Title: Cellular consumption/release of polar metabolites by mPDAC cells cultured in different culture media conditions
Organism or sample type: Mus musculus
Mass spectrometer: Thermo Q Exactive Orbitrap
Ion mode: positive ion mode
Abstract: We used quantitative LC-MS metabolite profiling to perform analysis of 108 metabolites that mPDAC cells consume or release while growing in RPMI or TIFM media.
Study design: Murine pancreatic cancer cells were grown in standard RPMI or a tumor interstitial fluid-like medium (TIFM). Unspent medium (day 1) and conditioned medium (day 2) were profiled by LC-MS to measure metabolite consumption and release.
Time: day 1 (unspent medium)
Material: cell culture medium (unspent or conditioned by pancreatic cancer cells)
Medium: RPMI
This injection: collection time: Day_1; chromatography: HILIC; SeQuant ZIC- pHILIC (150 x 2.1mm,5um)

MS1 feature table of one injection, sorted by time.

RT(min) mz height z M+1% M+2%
11.65 337.155 4.2e5 - - -
11.65 320.166 2.4e5 - - -
11.65 337.139 1.5e5 - - -
11.65 300.202 5.7e4 - - -
11.65 350.417 4.8e4 - - -
11.65 394.353 4.2e4 - - -
11.67 140.156 2.6e5 - - -
11.67 363.169 2.3e5 - - -
11.67 457.132 2.1e5 - - -
11.67 337.121 1.8e5 - - -
11.67 415.150 1.7e5 - - -
11.67 187.119 1.0e5 - - -
11.67 212.106 9.6e4 - - -
11.67 521.114 8.7e4 - - -
11.67 260.114 7.6e4 - - -
11.67 275.172 7.5e4 - - -
11.67 294.445 5.3e4 - - -
11.67 133.073 4.6e4 - - -
11.67 469.807 4.5e4 - - -
11.67 163.076 4.5e4 - - -
11.67 437.019 4.4e4 - - -
11.67 184.731 4.4e4 - - -
11.67 246.207 4.2e4 - - -
11.67 85.230 4.1e4 - - -
11.69 159.559 1.4e5 - - -
11.69 481.215 1.3e5 - - -
11.69 198.113 9.2e4 - - -
11.69 349.213 9.0e4 - - -
11.69 158.093 7.3e4 - - -
11.69 424.007 6.8e4 - - -
11.69 159.619 6.0e4 - - -
11.69 232.119 5.9e4 - - -
11.69 668.336 5.5e4 2 72 -
11.69 92.482 5.3e4 - - -
11.69 221.040 4.9e4 - - -
11.69 384.582 4.6e4 - - -
11.69 261.134 4.6e4 - - -
11.69 116.019 4.6e4 - - -
11.69 234.134 4.5e4 - - -
11.69 341.121 4.1e4 - - -
11.69 94.785 4.1e4 - - -
11.69 128.709 4.1e4 - - -
11.71 519.124 5.2e5 1 20 -
11.71 84.292 4.6e5 - - -
11.71 440.150 3.1e5 - - -
11.71 359.155 2.3e5 - - -
11.71 122.072 1.3e5 - - -
11.71 217.130 1.0e5 - - -
11.71 597.102 8.8e4 - - -
11.71 362.172 7.3e4 - - -
11.71 202.125 6.8e4 - - -
11.71 126.055 6.6e4 - - -
11.71 202.108 6.4e4 - - -
11.71 159.500 5.6e4 - - -
11.71 294.156 5.3e4 - - -
11.71 865.303 5.2e4 - - -
11.71 506.439 4.8e4 - - -
11.71 147.085 4.7e4 - - -
11.71 84.543 4.7e4 - - -
11.71 165.625 4.6e4 - - -
11.71 208.108 4.4e4 - - -
11.71 216.327 4.2e4 - - -
11.71 250.891 4.2e4 - - -
11.71 257.223 4.1e4 - - -
11.73 134.118 2.2e5 - - -
11.73 301.151 1.4e5 - - -
11.73 548.261 1.2e5 - - -
11.73 159.555 1.1e5 - - -
11.73 70.066 8.1e4 - - -
11.73 70.064 7.9e4 - - -
11.73 353.167 7.0e4 - - -
11.73 122.081 6.4e4 - - -
11.73 216.124 6.2e4 - - -
11.73 174.113 5.6e4 - - -
11.73 159.616 5.4e4 - - -
11.73 256.176 5.3e4 - - -
11.73 245.125 5.2e4 - - -
11.73 312.402 5.1e4 - - -
11.73 392.288 5.0e4 - - -
11.73 215.095 4.9e4 - - -
11.73 115.618 4.8e4 - - -
11.73 317.147 4.8e4 - - -
11.73 102.889 4.7e4 - - -
11.73 211.764 4.6e4 - - -
11.73 85.260 4.5e4 - - -
11.73 287.220 4.4e4 - - -
11.73 142.123 4.3e4 - - -
11.73 256.784 4.2e4 - - -
11.73 152.945 4.2e4 - - -
11.73 186.113 4.1e4 - - -
11.75 337.200 3.4e5 - - -
11.75 335.157 2.8e5 - - -
11.75 138.059 2.5e5 - - -
11.75 262.908 1.6e5 - - -
11.75 337.229 1.1e5 - - -
11.75 183.171 9.5e4 - - -
11.75 599.140 8.0e4 - - -
11.75 182.082 7.2e4 - - -
11.75 337.336 7.1e4 - - -
11.75 523.458 6.0e4 - - -
11.75 753.775 5.2e4 - - -
11.75 295.114 5.0e4 - - -
11.75 245.196 4.9e4 - - -
11.75 252.145 4.8e4 - - -
11.75 224.324 4.7e4 - - -
11.75 168.776 4.3e4 - - -
11.75 144.157 4.2e4 - - -
11.75 420.852 4.1e4 - - -
11.75 188.444 4.0e4 - - -
11.77 518.128 1.3e5 - - -
11.77 356.372 8.8e4 - - -
11.77 274.093 7.3e4 - - -
11.77 662.501 6.1e4 - - -
11.77 188.496 4.5e4 - - -
11.79 300.892 9.2e4 - - -
11.79 331.155 6.9e4 - - -
11.79 340.884 6.7e4 - - -
11.79 116.010 4.1e4 - - -
11.79 206.284 4.0e4 - - -
11.81 301.164 1.8e5 - - -
11.81 335.108 5.3e4 - - -
11.81 394.353 4.7e4 - - -
11.81 275.278 4.0e4 - - -
11.83 130.098 1.3e5 - - -
11.83 130.061 6.1e4 - - -
11.83 255.098 5.2e4 - - -
11.83 256.082 4.7e4 - - -
11.83 244.080 4.3e4 - - -
11.83 469.813 4.1e4 - - -
11.85 323.157 6.3e5 1 13 -
11.85 130.107 1.1e5 - - -
11.85 608.239 9.4e4 - - -
11.85 416.216 4.2e4 - - -
11.85 254.176 4.1e4 - - -
11.87 233.125 6.2e5 1 10 -
11.87 300.109 2.5e5 1 16 -
11.87 282.098 4.2e4 - - -
11.89 110.072 4.2e4 - - -
11.91 90.055 8.6e4 - - -
11.91 159.560 6.6e4 - - -
11.91 117.066 6.1e4 - - -
11.95 142.948 3.2e5 - - -
11.95 203.151 1.0e5 - - -
11.95 380.895 7.4e4 - - -
11.95 92.071 4.4e4 - - -
11.97 183.975 1.3e5 - - -
11.97 427.096 1.1e5 - - -
11.97 212.085 7.4e4 - - -
11.99 211.178 3.8e5 - - -
11.99 388.159 5.9e4 - - -
11.99 482.844 4.2e4 - - -
12.01 349.136 5.7e4 - - -
12.01 249.120 5.4e4 - - -
12.01 129.076 5.2e4 - - -
12.03 265.199 4.2e4 - - -
12.05 216.688 2.1e5 - - -
12.05 164.930 1.9e5 - - -
12.05 287.137 1.3e5 - - -
12.05 202.125 9.0e4 - - -
12.05 404.866 5.8e4 - - -
12.05 157.074 4.4e4 - - -
12.07 300.180 1.4e5 - - -
12.07 220.926 1.0e5 - - -
12.09 106.046 4.2e4 - - -
12.11 442.148 3.7e5 1 22 -
12.11 261.953 5.2e4 - - -
12.11 242.908 4.6e4 - - -
12.15 315.199 2.2e5 - - -
12.18 464.130 8.5e4 - - -
12.18 295.094 5.5e4 - - -
12.18 304.162 5.0e4 - - -
12.20 272.118 4.6e4 - - -
12.20 239.150 4.3e4 - - -
12.22 100.076 4.6e4 - - -
12.26 86.060 2.0e5 - - -
12.26 331.148 5.3e4 - - -
12.28 499.226 2.5e5 1 27 -
12.28 157.081 2.3e5 - - -
12.28 300.133 1.8e5 - - -
12.28 318.143 8.7e4 - - -
12.30 291.156 1.3e5 - - -
12.30 212.105 6.8e4 - - -
12.30 262.125 6.3e4 - - -
12.30 137.083 5.4e4 - - -
12.32 104.067 6.0e4 - - -
12.32 250.178 4.3e4 - - -
12.32 79.990 4.3e4 - - -
12.36 212.106 6.6e4 - - -
12.36 147.080 4.2e4 - - -
12.38 273.145 8.5e4 - - -
12.38 195.117 7.6e4 - - -
12.38 402.877 6.3e4 - - -
12.40 145.986 4.5e4 - - -
12.42 633.227 6.3e5 1 8 9
12.42 105.074 3.0e5 1 10 -
12.42 632.223 8.6e4 - - -
12.42 376.143 4.4e4 - - -
12.42 277.096 4.3e4 - - -
12.44 302.148 9.6e4 - - -
12.46 372.191 1.6e5 - - -
